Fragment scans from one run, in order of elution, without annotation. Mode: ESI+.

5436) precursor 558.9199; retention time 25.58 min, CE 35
471.733 = 100
462.458 = 71
547.075 = 24
503.188 = 13
456.511 = 12
465.760 = 10
543.956 = 8
497.211 = 7
509.499 = 7
503.863 = 6
537.787 = 6
498.084 = 6
546.250 = 6
461.779 = 3

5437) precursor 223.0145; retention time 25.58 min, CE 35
207.005 = 100
209.017 = 8

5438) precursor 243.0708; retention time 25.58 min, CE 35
225.012 = 100
235.285 = 48
205.106 = 43
201.997 = 41
222.045 = 22
229.006 = 18
228.052 = 17
145.131 = 13
199.143 = 12
182.942 = 10
167.892 = 8
130.168 = 8
206.912 = 8
102.106 = 7
155.115 = 6
236.026 = 6
105.052 = 6
214.913 = 5

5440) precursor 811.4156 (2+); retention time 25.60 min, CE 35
736.591 = 100
680.523 = 28
679.813 = 24
788.131 = 18
737.557 = 14
1164.540 = 14
666.009 = 12
1165.645 = 11
722.472 = 9
1221.529 = 7
723.125 = 6
801.675 = 6
1065.480 = 6
1066.468 = 4
788.969 = 4
793.409 = 4
1222.553 = 4
794.073 = 4

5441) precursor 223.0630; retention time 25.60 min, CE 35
207.040 = 100
208.971 = 7

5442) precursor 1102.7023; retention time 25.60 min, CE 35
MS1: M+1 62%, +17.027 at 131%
666.390 = 100
665.310 = 86
1084.627 = 43
1044.464 = 42
648.308 = 34
486.331 = 19
647.266 = 17
485.298 = 16
339.307 = 12
504.253 = 11
608.454 = 11
633.269 = 9
607.263 = 9
971.650 = 7
860.484 = 7
989.542 = 6
892.527 = 6
515.300 = 6

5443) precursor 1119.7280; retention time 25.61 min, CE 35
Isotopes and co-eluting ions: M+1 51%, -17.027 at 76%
1104.972 = 100
1011.342 = 85
936.517 = 57
1103.331 = 18

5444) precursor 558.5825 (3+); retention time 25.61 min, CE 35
471.686 = 100
462.554 = 69
546.974 = 27
456.437 = 15
503.377 = 15
461.898 = 10
465.777 = 10
543.877 = 7
497.011 = 6
509.296 = 6
537.425 = 5
706.950 = 4
497.976 = 4
546.178 = 4
698.164 = 4
583.338 = 3
680.370 = 3
538.339 = 3

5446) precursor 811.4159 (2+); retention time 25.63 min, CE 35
736.617 = 100
680.087 = 48
788.121 = 17
737.570 = 17
1164.493 = 16
722.650 = 12
1165.544 = 11
680.983 = 10
793.673 = 8
666.515 = 7
1065.465 = 7
665.760 = 7
1221.561 = 7
802.084 = 6
1222.653 = 5
727.692 = 4
1066.467 = 4
994.428 = 4

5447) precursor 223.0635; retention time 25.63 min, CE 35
206.989 = 100
209.024 = 8

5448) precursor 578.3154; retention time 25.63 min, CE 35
549.182 = 100
569.510 = 87
549.854 = 47
520.850 = 28
307.262 = 12
556.255 = 9
367.332 = 7
416.024 = 6
457.060 = 5
556.876 = 4
547.594 = 4
546.976 = 3
267.271 = 3
499.573 = 3
386.878 = 3
195.147 = 3
560.178 = 3
491.288 = 2

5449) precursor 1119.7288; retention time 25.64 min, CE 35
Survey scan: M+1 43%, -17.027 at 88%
662.512 = 100
940.527 = 67
735.135 = 62
955.751 = 37

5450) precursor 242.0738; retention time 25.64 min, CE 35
221.036 = 100
200.962 = 96
198.767 = 47
185.209 = 39
206.072 = 36
157.191 = 31
204.146 = 31
176.133 = 26
205.060 = 21
169.987 = 21
181.123 = 20
218.754 = 17
142.000 = 17
80.971 = 17
213.095 = 17
233.230 = 15
109.033 = 14
214.087 = 14

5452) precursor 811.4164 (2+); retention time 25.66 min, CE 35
736.579 = 100
680.108 = 46
737.411 = 20
1164.552 = 17
788.658 = 12
1165.591 = 11
787.882 = 10
723.110 = 8
666.559 = 8
722.288 = 7
801.807 = 7
665.768 = 7
793.065 = 7
681.104 = 6
1065.497 = 6
1221.500 = 6
1066.503 = 5
1222.652 = 5

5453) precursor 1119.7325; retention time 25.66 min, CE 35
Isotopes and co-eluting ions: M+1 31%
990.489 = 100

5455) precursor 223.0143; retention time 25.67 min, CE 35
207.078 = 100
209.012 = 8

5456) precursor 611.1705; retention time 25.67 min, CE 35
398.243 = 100
449.217 = 99
448.177 = 45
397.236 = 43
578.196 = 34
399.230 = 17
450.301 = 16
437.126 = 14
195.001 = 14
366.236 = 12
369.197 = 10
365.296 = 9
579.261 = 7
236.175 = 6
436.173 = 6
368.293 = 6
196.093 = 6
367.336 = 5

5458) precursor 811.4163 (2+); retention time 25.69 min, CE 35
736.636 = 100
680.100 = 48
788.139 = 19
1164.545 = 17
737.522 = 17
722.652 = 14
1165.565 = 13
680.993 = 10
801.791 = 9
665.807 = 8
1065.533 = 7
793.150 = 6
1221.550 = 6
666.476 = 5
727.978 = 5
1066.515 = 5
994.478 = 5
789.027 = 4

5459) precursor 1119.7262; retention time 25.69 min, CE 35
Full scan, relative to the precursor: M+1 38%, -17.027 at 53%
1064.993 = 100
712.850 = 92
1077.602 = 43
1080.477 = 23
1074.806 = 21

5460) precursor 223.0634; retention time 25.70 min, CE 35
207.035 = 100
209.044 = 8

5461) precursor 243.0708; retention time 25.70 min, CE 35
225.100 = 100
201.143 = 17
224.175 = 11
196.935 = 7
214.955 = 7
145.189 = 6
200.193 = 5
201.948 = 4
213.089 = 4
236.029 = 4
115.919 = 4
233.233 = 4
172.111 = 3
230.993 = 3
102.026 = 3
205.029 = 2
142.064 = 2
153.072 = 2

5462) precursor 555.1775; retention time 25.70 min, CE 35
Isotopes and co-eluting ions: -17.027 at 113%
371.915 = 100
538.267 = 59
520.294 = 59
537.139 = 53
457.526 = 50
536.309 = 47
533.451 = 35
539.980 = 35
508.784 = 34
403.209 = 31
542.826 = 31
526.227 = 27
468.192 = 26
518.998 = 24
370.952 = 23
528.670 = 22
548.645 = 22
392.926 = 21

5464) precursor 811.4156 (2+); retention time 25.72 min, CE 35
737.018 = 100
736.289 = 87
679.900 = 53
680.564 = 50
788.106 = 34
1164.486 = 26
666.040 = 20
722.642 = 19
1165.513 = 16
1065.517 = 12
1221.543 = 10
793.152 = 9
801.753 = 9
1222.513 = 9
727.725 = 8
666.945 = 8
788.922 = 8
994.390 = 6

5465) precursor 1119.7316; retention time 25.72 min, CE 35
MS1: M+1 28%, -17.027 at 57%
990.112 = 100
764.258 = 64
1103.754 = 35
1089.363 = 27

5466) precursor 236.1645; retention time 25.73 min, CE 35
166.063 = 100
86.084 = 68
151.111 = 9
221.208 = 3

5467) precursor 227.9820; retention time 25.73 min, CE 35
186.935 = 100
210.165 = 23
212.170 = 18
211.105 = 16
209.250 = 9
87.984 = 6
193.224 = 5
133.166 = 5
102.022 = 5
200.037 = 5
192.235 = 2
196.169 = 2
165.118 = 2
116.085 = 2
213.021 = 2

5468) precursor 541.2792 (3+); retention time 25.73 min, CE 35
736.623 = 100
491.451 = 13
509.710 = 8
737.419 = 8
525.749 = 6
497.906 = 4
680.543 = 4
679.803 = 3
582.922 = 2

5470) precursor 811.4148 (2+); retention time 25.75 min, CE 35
737.012 = 100
736.343 = 84
680.075 = 75
788.100 = 30
1164.569 = 26
722.607 = 19
1165.580 = 16
680.979 = 14
793.601 = 12
1221.550 = 12
666.547 = 11
727.997 = 10
665.846 = 10
1065.448 = 10
801.687 = 8
789.114 = 8
723.621 = 7
1066.507 = 7

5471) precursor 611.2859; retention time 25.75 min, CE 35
449.253 = 100
398.257 = 93
397.249 = 42
448.243 = 38
578.269 = 30
450.284 = 21
399.262 = 19
437.210 = 13
195.056 = 12
366.189 = 11
579.346 = 10
369.331 = 9
436.212 = 7
236.158 = 6
196.091 = 6
593.228 = 6
368.315 = 5
365.168 = 5

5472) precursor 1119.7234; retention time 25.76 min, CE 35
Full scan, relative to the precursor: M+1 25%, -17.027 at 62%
666.515 = 100
935.471 = 97
905.489 = 87
973.699 = 78
1102.173 = 78
1075.925 = 46

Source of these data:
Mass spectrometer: LTQ-FT (Thermo Fisher Scientific)
Sample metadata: blank or medium control
Project: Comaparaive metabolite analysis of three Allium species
